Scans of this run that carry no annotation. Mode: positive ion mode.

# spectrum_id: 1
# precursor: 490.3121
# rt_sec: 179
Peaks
87.0449=3;
89.0591=7;
103.0743=15;
133.0846=16;
134.0896=3;
147.1018=12;
177.1115=10;
191.1275=5;
209.0747=2;
209.1375=3;
221.1389=5;
283.1786=2;
297.1942=3;
430.2882=2;
456.2924=2;
473.2957=100;
474.2965=29;
475.2983=2
$$$$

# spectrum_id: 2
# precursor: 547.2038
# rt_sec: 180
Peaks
84.0827=51;
155.9843=49;
159.0011=43;
206.9366=46;
209.1492=46;
269.1602=46;
360.1748=53;
361.9587=39;
421.8349=49;
482.9721=41;
501.2090=82;
501.6985=49;
527.0286=60;
527.3156=56;
532.2029=49;
534.5740=42;
544.2035=100;
545.2092=70
$$$$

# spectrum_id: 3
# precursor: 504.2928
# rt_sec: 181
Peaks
103.0391=92;
123.0691=51;
156.0741=63;
211.1738=78;
233.0712=62;
251.0637=57;
261.0652=68;
287.1077=87;
294.9379=71;
337.1099=58;
405.0363=53;
415.2380=83;
444.2939=82;
453.0056=55;
459.1363=55;
487.2757=74;
488.2803=55;
498.4940=100
$$$$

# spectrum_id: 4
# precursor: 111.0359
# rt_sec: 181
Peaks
75.9418=36;
79.0167=43;
92.9831=17;
96.0103=100;
99.0118=83
$$$$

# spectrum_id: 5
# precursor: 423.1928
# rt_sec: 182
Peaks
145.0681=4;
163.0743=14;
167.0687=100;
168.0761=6;
181.0837=5;
187.0813=4;
193.0844=23;
207.0970=4;
237.1118=6;
251.1275=8;
295.1347=6;
355.1551=24;
356.1565=4;
387.1831=20;
388.1770=6;
405.1898=31;
406.1932=6;
423.1970=4
$$$$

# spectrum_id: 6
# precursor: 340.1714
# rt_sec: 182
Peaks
135.0803=19;
139.0910=16;
166.0855=15;
203.1898=10;
219.0923=8;
222.0695=18;
237.0568=11;
239.0862=8;
242.9235=15;
258.1839=12;
267.0875=23;
281.0783=15;
297.0918=14;
302.1560=18;
303.8828=11;
320.8964=15;
322.1920=8;
340.1756=100
$$$$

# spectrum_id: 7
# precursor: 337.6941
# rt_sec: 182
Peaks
89.0571=58;
100.0129=64;
111.0818=75;
133.0930=63;
166.0930=77;
181.0500=66;
197.1029=100;
218.0966=79;
232.0729=83;
240.0813=72;
249.1198=75;
271.1302=69;
277.0960=58;
289.0372=61;
291.8935=66;
309.9378=65;
315.1099=66;
315.2005=61
$$$$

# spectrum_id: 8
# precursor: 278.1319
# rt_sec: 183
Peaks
139.0485=34;
167.0169=31;
170.0677=25;
184.0288=41;
189.0487=29;
207.0495=39;
212.0948=40;
222.1654=24;
232.0683=28;
235.0867=33;
241.1969=36;
247.0797=28;
256.1300=100;
257.1320=34;
259.9246=27;
260.9120=33;
261.9338=34;
270.9141=30
$$$$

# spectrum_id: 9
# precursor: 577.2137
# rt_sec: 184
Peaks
147.0668=24;
155.0814=26;
173.0974=17;
240.0810=24;
263.0564=18;
265.1811=21;
269.0286=18;
323.0812=23;
328.1733=21;
336.3706=18;
403.1533=18;
474.6517=27;
484.8134=23;
497.1332=25;
514.9845=21;
523.2953=20;
562.8314=19;
575.2091=100
$$$$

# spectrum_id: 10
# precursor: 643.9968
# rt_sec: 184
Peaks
129.0523=57;
184.0698=67;
188.0787=50;
222.0649=56;
229.1257=50;
264.0766=47;
323.0175=44;
332.1799=48;
352.0641=64;
368.9701=47;
382.7754=60;
474.4691=69;
475.1129=56;
475.8549=64;
516.0691=50;
540.3242=46;
572.9338=100;
594.3184=54
$$$$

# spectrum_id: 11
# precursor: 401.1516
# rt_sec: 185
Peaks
89.0558=11;
107.0468=10;
167.0712=16;
178.1115=8;
217.0835=19;
247.0968=14;
248.0840=9;
277.0941=10;
315.0868=12;
330.1110=28;
331.1163=9;
340.1276=9;
343.1168=13;
351.1291=11;
353.1010=8;
371.1494=14;
383.1506=100;
384.1531=11
$$$$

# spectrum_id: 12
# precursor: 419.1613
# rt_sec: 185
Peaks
133.0855=14;
167.0699=43;
173.0573=18;
205.0841=35;
217.0854=18;
235.0917=12;
247.0950=17;
310.0828=11;
315.0880=56;
316.0913=12;
330.1077=100;
331.1138=28;
343.1173=20;
351.1201=17;
371.1466=13;
383.1485=65;
401.1584=62;
402.1621=27
$$$$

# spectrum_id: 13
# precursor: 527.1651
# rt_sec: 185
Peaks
140.0675=6;
155.0698=11;
161.0961=6;
181.0501=100;
182.0522=7;
185.0811=31;
199.0578=27;
200.0653=6;
206.0912=8;
263.0813=7;
325.0956=6;
335.1069=7;
343.1023=12;
345.0143=5;
407.1721=6;
438.1200=8;
468.0600=6;
510.1595=5
$$$$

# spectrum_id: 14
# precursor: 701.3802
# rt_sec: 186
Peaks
99.0441=63;
223.1299=58;
274.1605=68;
308.0849=68;
309.0962=55;
370.1304=59;
482.4138=72;
513.1811=52;
524.9833=56;
528.2072=59;
540.4921=72;
579.0003=62;
611.1823=100;
644.0164=77;
644.0861=54;
658.9880=74;
697.4404=73;
699.3495=58
$$$$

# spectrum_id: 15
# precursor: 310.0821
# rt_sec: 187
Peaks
133.0829=45;
175.0548=46;
177.1057=39;
201.0038=40;
202.0915=62;
204.1416=40;
209.0513=55;
215.0074=34;
227.0580=35;
228.0710=38;
231.1704=56;
239.0603=57;
257.0919=37;
263.0736=100;
265.9469=76;
291.1522=45;
293.0659=57;
308.1494=84
$$$$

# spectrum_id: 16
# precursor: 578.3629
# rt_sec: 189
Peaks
89.0570=6;
103.0743=29;
118.0960=4;
133.0840=47;
147.0986=21;
177.1111=10;
191.1253=6;
221.1362=9;
265.1614=5;
279.1770=5;
309.1880=4;
385.2517=5;
397.2416=5;
441.2681=4;
514.9984=6;
517.3192=5;
561.3469=100;
562.3521=37
$$$$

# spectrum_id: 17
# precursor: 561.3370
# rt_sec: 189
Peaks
89.0582=38;
103.0731=54;
133.0856=60;
147.1010=100;
177.1109=46;
191.1275=23;
221.2337=16;
265.1665=18;
267.1472=15;
282.0143=20;
341.0471=17;
344.1260=14;
411.2447=14;
504.5152=16;
513.5320=16;
541.3737=14;
546.8253=18;
550.0825=14
$$$$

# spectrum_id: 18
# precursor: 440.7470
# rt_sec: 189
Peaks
89.0581=81;
117.0921=39;
131.0706=43;
133.0825=91;
177.0040=41;
177.1158=99;
217.1023=78;
233.0765=59;
259.0880=40;
261.1352=53;
349.1845=47;
350.1913=42;
356.1151=44;
393.2071=100;
405.2251=40;
432.2408=99;
432.7430=57;
439.1855=42
$$$$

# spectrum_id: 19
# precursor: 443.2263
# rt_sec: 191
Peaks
89.0584=53;
91.0798=18;
101.0542=18;
133.0876=100;
177.1120=37;
183.1147=15;
189.1105=32;
195.1228=21;
195.1375=19;
202.1062=15;
214.1230=17;
233.0724=16;
283.1776=32;
295.1735=15;
307.1237=16;
429.7927=15;
432.2360=21;
441.2598=15
$$$$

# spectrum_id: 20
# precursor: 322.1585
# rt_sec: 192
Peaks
89.0590=3;
103.0736=8;
133.0853=8;
147.1007=5;
166.0865=2;
199.1197=2;
207.0558=3;
234.0720=3;
240.1578=3;
247.0895=3;
251.0817=6;
277.0956=4;
279.0994=2;
283.1801=3;
300.1514=8;
311.0910=3;
314.1873=6;
322.1629=100
$$$$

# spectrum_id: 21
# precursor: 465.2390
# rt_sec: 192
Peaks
89.0588=77;
133.0839=59;
177.1082=24;
188.1013=27;
204.1297=27;
247.1298=31;
261.1305=27;
282.9897=31;
305.1664=29;
349.1905=26;
374.7401=23;
437.2346=82;
448.1340=28;
454.2614=82;
454.7563=78;
462.2369=100;
462.7428=78;
463.2439=41
$$$$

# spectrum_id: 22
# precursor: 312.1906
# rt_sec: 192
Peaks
89.0576=79;
103.0742=100;
104.0756=26;
118.0822=17;
133.0863=69;
135.0858=14;
140.0919=18;
147.1031=60;
151.0825=16;
175.1005=25;
177.1110=77;
188.1003=20;
191.1338=17;
221.1318=28;
243.1498=16;
283.1684=28;
295.1306=15;
310.6744=16
$$$$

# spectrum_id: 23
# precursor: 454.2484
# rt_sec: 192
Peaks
89.0577=83;
99.0429=15;
101.0513=14;
133.0836=100;
140.1410=15;
177.1107=28;
194.0898=16;
217.1593=14;
245.1191=16;
289.9700=15;
296.1853=15;
331.0118=20;
350.1788=14;
437.2353=16;
438.2599=15;
449.2429=18;
452.2459=26;
454.2498=40
$$$$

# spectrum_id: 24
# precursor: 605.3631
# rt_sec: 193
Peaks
89.0596=45;
103.0734=57;
133.0868=100;
147.1007=76;
177.1139=99;
181.1234=28;
221.1387=27;
251.0596=28;
253.1641=28;
265.1581=29;
320.3850=29;
332.9461=26;
382.3641=27;
451.8323=26;
516.8207=42;
534.4777=26;
602.2934=36;
603.1915=52
$$$$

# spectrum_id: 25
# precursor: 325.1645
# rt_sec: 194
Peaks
137.0614=64;
177.1076=58;
191.9857=48;
201.9846=56;
209.0570=75;
215.1306=88;
234.0923=48;
245.0743=56;
260.9781=65;
262.0794=68;
264.1116=43;
265.0012=81;
286.0694=53;
290.0569=84;
302.7836=100;
309.2444=62;
323.1713=59;
323.2251=44
$$$$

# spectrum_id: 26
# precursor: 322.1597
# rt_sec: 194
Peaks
103.0788=72;
133.0867=85;
141.0896=46;
156.0927=65;
171.0565=61;
181.0489=71;
183.0411=100;
194.9078=39;
205.1254=28;
231.0007=57;
240.1100=80;
241.0761=42;
246.0121=43;
259.0077=73;
265.8840=59;
281.0670=42;
304.1464=60;
304.9840=46
$$$$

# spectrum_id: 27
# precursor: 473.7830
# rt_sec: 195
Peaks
89.0589=45;
123.0418=22;
133.0841=100;
134.0874=21;
145.0837=30;
177.1091=31;
177.1380=22;
202.1004=22;
221.1401=25;
269.0344=20;
283.1742=21;
305.1552=23;
327.2131=23;
361.1926=27;
371.2275=33;
393.2042=30;
415.2563=23;
465.2808=31
$$$$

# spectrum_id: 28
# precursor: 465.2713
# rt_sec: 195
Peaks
89.0585=43;
95.0485=16;
127.0729=17;
133.0855=100;
171.1006=23;
177.1125=22;
195.1202=18;
221.1339=20;
250.1007=17;
304.1398=18;
315.8492=20;
332.8646=17;
353.8498=21;
357.0099=16;
371.2247=19;
389.8908=15;
403.2079=16;
446.8572=16
$$$$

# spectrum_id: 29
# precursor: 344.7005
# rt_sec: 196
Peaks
89.0591=22;
103.0753=57;
133.0845=18;
147.1025=25;
166.0880=20;
177.1125=32;
181.0491=100;
193.1493=18;
233.0752=21;
256.1180=17;
277.0911=22;
286.0557=19;
304.9734=16;
305.0532=17;
322.1667=27;
325.0919=26;
336.1953=48;
343.0995=18
$$$$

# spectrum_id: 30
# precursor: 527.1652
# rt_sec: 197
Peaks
153.0538=3;
181.0488=100;
182.0542=11;
185.0794=22;
199.0600=11;
200.0607=4;
325.0928=9;
343.1031=16;
344.1081=4
$$$$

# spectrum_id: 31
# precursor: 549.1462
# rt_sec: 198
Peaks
181.0458=19;
207.0773=16;
215.1172=16;
216.1297=21;
233.0785=25;
234.0612=17;
273.0204=17;
283.0941=22;
317.9758=18;
337.0977=15;
338.1013=20;
341.2179=16;
360.7891=17;
376.1803=16;
488.3187=100;
527.9938=17;
546.1513=38;
546.6355=16
$$$$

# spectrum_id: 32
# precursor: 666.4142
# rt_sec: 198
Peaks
126.0650=87;
140.0631=63;
202.1026=65;
235.0172=55;
247.0118=83;
294.1807=59;
353.1175=100;
386.1008=66;
395.0553=60;
444.0627=59;
458.9734=56;
516.9391=54;
519.3472=70;
521.0728=65;
586.2999=64;
600.6738=92;
616.7664=54;
649.3953=76
$$$$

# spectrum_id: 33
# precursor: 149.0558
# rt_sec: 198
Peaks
105.0298=29;
121.0025=27;
121.1009=21;
131.9717=11;
136.9222=3;
149.0586=100
$$$$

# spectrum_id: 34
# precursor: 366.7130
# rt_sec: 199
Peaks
89.0585=97;
103.0743=100;
133.0861=100;
147.1025=33;
148.1044=32;
177.1137=41;
188.1050=15;
210.1184=16;
217.1254=22;
239.1372=34;
265.0901=19;
329.3557=15;
344.1770=53;
344.6844=21;
358.2088=59;
358.7061=37;
365.1468=19;
365.1949=42
$$$$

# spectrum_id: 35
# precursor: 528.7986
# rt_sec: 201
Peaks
89.0583=50;
101.0602=31;
107.0703=23;
133.0850=100;
189.0417=23;
268.9767=30;
273.8447=21;
305.1606=24;
312.0652=21;
367.6851=22;
437.2351=21;
449.2326=34;
478.1557=21;
481.2508=26;
488.0446=21;
507.4999=35;
520.3003=98;
520.7955=31
$$$$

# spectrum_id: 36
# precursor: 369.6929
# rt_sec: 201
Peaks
103.0750=43;
104.0740=27;
151.0820=37;
170.0550=24;
188.0772=30;
244.1027=34;
254.1100=35;
284.1198=28;
308.1043=28;
310.1617=28;
313.0436=37;
317.0410=30;
341.8660=35;
351.2188=23;
354.1873=37;
367.2029=100;
367.2775=34;
369.6885=61
$$$$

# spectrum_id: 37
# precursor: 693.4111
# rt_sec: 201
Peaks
103.0764=60;
109.0633=33;
133.0848=32;
147.1005=44;
175.0985=35;
221.1420=42;
261.1423=36;
283.1752=40;
333.2099=32;
337.1780=45;
349.9764=40;
435.0693=32;
489.1273=34;
570.6835=40;
575.5432=44;
589.6685=46;
651.2250=35;
693.4185=100
$$$$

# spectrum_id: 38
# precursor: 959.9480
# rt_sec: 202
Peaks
207.0654=20;
207.1050=20;
298.0753=21;
317.1769=15;
325.1872=19;
341.2053=14;
359.0584=19;
584.1851=13;
669.1771=14;
685.7648=20;
814.9990=13;
826.0235=13;
835.9480=12;
837.5703=16;
843.1279=17;
957.9679=24;
958.0433=16;
959.9616=100
$$$$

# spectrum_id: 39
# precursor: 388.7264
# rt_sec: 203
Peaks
89.0594=33;
103.0748=100;
133.0853=82;
147.1003=44;
177.1107=32;
188.1019=29;
191.1271=10;
195.1112=10;
210.1167=21;
217.1233=13;
232.1286=14;
233.0715=11;
265.1587=12;
283.1710=14;
321.1211=10;
377.7431=13;
380.2202=66;
380.7195=23
$$$$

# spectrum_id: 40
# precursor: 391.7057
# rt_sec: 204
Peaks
89.0557=82;
103.0655=48;
117.0509=48;
119.0273=36;
177.1122=48;
243.1578=64;
266.1486=54;
273.1266=36;
287.1783=37;
318.8587=46;
336.8545=59;
337.0390=42;
337.8779=38;
339.1814=38;
349.2059=48;
372.2022=36;
389.2040=100;
389.8553=38
$$$$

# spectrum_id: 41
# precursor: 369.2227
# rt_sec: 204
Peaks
102.0688=18;
103.0737=77;
133.0870=49;
164.1059=16;
177.1141=34;
221.0946=15;
242.8478=12;
251.1205=22;
251.1428=13;
252.1347=14;
286.3181=14;
309.1635=20;
310.1670=15;
311.8945=14;
333.2341=17;
347.9673=14;
349.1973=23;
367.2065=100
$$$$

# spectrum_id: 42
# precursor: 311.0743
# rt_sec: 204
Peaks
108.0452=23;
109.0475=9;
109.1015=4;
127.0490=9;
155.0716=10;
156.0097=73;
156.0759=100;
157.0107=12;
157.0798=6;
218.0237=23;
230.0775=6;
236.0345=8;
237.1441=4;
245.1018=36;
246.0973=7;
293.1681=5;
309.1644=5;
309.2065=4
$$$$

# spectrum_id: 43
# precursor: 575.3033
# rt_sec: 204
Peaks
89.0592=57;
133.0877=29;
177.1142=42;
261.1325=39;
305.1555=30;
437.2366=66;
449.2333=31;
481.2626=34;
494.2628=35;
525.2896=48;
537.2914=47;
564.3243=87;
564.8199=82;
564.8573=43;
569.3109=46;
572.3066=82;
572.8174=100;
573.3197=41
$$$$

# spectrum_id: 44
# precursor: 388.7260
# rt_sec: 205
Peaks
89.0614=84;
103.0746=83;
133.0852=86;
157.0869=66;
158.1146=66;
167.0638=84;
187.0958=68;
193.1390=83;
209.1503=71;
210.1129=80;
233.1080=74;
269.1357=93;
284.1779=80;
310.9216=80;
321.1245=96;
326.9623=66;
378.1584=77;
380.2220=100
$$$$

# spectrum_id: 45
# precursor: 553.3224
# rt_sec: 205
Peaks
89.0605=54;
133.0851=100;
145.0829=21;
166.1688=29;
177.1136=93;
191.1414=20;
214.1182=17;
258.1581=29;
259.1637=18;
273.8893=26;
283.1763=27;
309.1861=30;
342.8769=19;
346.9170=17;
370.4496=18;
381.4628=19;
453.9742=21;
551.3232=56
$$$$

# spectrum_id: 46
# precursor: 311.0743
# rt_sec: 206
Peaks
108.0434=19;
155.0694=7;
156.0110=64;
156.0763=100;
157.0800=4;
173.0598=4;
218.0227=14;
230.0802=5;
236.0333=4;
245.1027=26
$$$$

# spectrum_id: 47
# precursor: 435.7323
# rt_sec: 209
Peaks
89.0566=4;
103.0738=9;
133.0836=9;
147.0992=14;
147.1150=7;
149.0869=4;
151.9871=5;
173.1038=4;
182.1006=4;
297.1906=4;
330.8726=4;
354.1856=5;
416.1328=5;
418.8073=5;
424.7412=5;
433.7569=8;
434.2252=4;
435.7383=100
$$$$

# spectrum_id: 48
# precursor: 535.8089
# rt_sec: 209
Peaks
133.0822=100;
195.1016=54;
233.0596=39;
240.9165=51;
275.1819=48;
284.1421=57;
391.9795=52;
395.1259=44;
407.8692=55;
428.8472=41;
451.0195=47;
464.8661=45;
486.1539=55;
521.5924=58;
527.2997=77;
527.8212=56;
528.3021=41;
533.2537=44
$$$$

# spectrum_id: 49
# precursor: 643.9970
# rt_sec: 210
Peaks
240.1095=7;
283.0815=5;
293.0858=5;
347.1681=6;
373.0336=8;
382.8611=5;
402.6724=6;
455.5583=7;
462.7463=5;
492.7787=5;
530.2627=7;
541.6296=6;
568.2255=6;
607.9958=6;
641.3531=100;
641.8531=43;
642.1953=5;
642.3539=30
$$$$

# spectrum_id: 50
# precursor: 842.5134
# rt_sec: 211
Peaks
223.1217=50;
338.8842=92;
341.1237=70;
343.1687=100;
455.5400=64;
541.0483=72;
570.0552=64;
572.2276=60;
589.8489=60;
626.2624=73;
641.2732=55;
655.6085=70;
661.3918=61;
728.8602=52;
753.1519=61;
775.2938=55;
798.1984=52;
842.5246=92
$$$$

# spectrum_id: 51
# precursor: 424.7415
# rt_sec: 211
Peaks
133.0827=80;
133.1194=56;
136.0745=47;
138.0630=41;
139.1097=53;
145.1364=62;
195.1222=41;
259.9901=54;
263.1293=51;
298.1033=49;
306.8407=47;
385.2056=46;
385.2354=55;
405.1789=52;
407.8465=41;
409.3538=46;
419.0966=63;
423.2373=100
$$$$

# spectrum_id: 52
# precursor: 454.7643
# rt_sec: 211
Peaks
89.0581=57;
103.0752=100;
133.0856=53;
147.1010=58;
177.1110=23;
195.1118=12;
199.1244=16;
210.1137=20;
232.1287=31;
239.1368=15;
261.1515=20;
283.1677=12;
443.7849=35;
444.2868=14;
446.2613=99;
446.7603=25;
447.2556=13;
454.7672=91
$$$$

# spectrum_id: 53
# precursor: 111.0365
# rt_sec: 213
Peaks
74.9373=42;
79.0160=97;
87.0011=48;
88.0221=100;
90.0058=49;
97.0250=53;
111.0366=54
$$$$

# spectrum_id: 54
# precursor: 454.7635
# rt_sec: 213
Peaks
89.0577=34;
103.0739=100;
131.0683=18;
133.0845=60;
147.1000=16;
177.1084=15;
202.0981=20;
261.1498=19;
301.1566=27;
325.4037=18;
353.2241=15;
355.2268=19;
360.8634=16;
395.2128=18;
399.1914=20;
415.3844=16;
416.2499=15;
445.6787=18
$$$$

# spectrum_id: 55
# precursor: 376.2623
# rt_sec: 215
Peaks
125.0983=6;
151.0413=8;
165.0890=6;
209.1135=5;
214.1210=7;
257.1734=100;
258.8659=9;
259.1767=6;
261.1721=6;
261.8952=6;
279.1460=6;
292.1668=5;
298.9560=6;
299.8936=8;
304.8537=6;
338.9886=6;
343.1498=6;
374.1402=5
$$$$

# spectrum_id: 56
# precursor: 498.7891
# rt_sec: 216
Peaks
89.0578=43;
103.0736=100;
107.0689=24;
133.0833=45;
147.1014=29;
166.0885=27;
177.1114=64;
188.1038=28;
191.1250=27;
221.1339=25;
232.1291=30;
261.1506=25;
262.1316=25;
283.1682=24;
487.8181=24;
488.3122=50;
490.2795=70;
490.7897=33
$$$$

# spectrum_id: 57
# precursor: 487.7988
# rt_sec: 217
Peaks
89.0585=69;
103.0736=72;
104.0754=22;
131.0877=25;
133.0832=100;
147.1037=78;
148.1055=36;
162.1148=23;
177.1118=44;
195.1115=21;
214.9279=21;
253.1573=21;
265.0732=25;
283.1755=21;
284.1812=31;
353.2193=26;
466.8493=22;
470.1383=22
$$$$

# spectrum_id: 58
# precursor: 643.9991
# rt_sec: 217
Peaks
86.0814=78;
133.0875=66;
193.1220=62;
225.0871=74;
231.1313=54;
245.1791=66;
269.1590=54;
277.0911=63;
398.1429=59;
500.7732=72;
520.9466=63;
535.8682=54;
564.0414=76;
582.0638=100;
588.2785=61;
623.9869=72;
637.3637=77;
641.2787=66
$$$$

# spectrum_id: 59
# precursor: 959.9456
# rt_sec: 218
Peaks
335.9049=54;
349.0854=59;
395.2482=70;
435.3362=59;
457.1149=52;
474.7264=83;
504.1950=70;
509.1871=79;
515.2161=54;
534.2911=100;
668.2258=80;
706.9777=59;
771.2218=67;
776.9938=54;
848.2980=54;
901.7298=57;
950.2318=53;
958.0285=73
$$$$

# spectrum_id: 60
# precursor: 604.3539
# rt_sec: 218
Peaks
117.0881=46;
131.1071=27;
133.0862=100;
284.1409=29;
306.8510=21;
322.1213=29;
325.2348=22;
338.7939=22;
383.0838=23;
392.7782=25;
399.8221=36;
405.6605=22;
441.2626=36;
473.3169=23;
483.2776=27;
511.5085=37;
568.4578=22;
590.4129=32
$$$$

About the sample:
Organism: Homo sapiens
MS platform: maXis
Material: facial skin swab
Extract: ethanol-water 1:1
Method: C18 reverse phase, ESI positive, maXis
Clinical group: healthy
Project: Shiseido skin samples
Tags: skin, beauty products
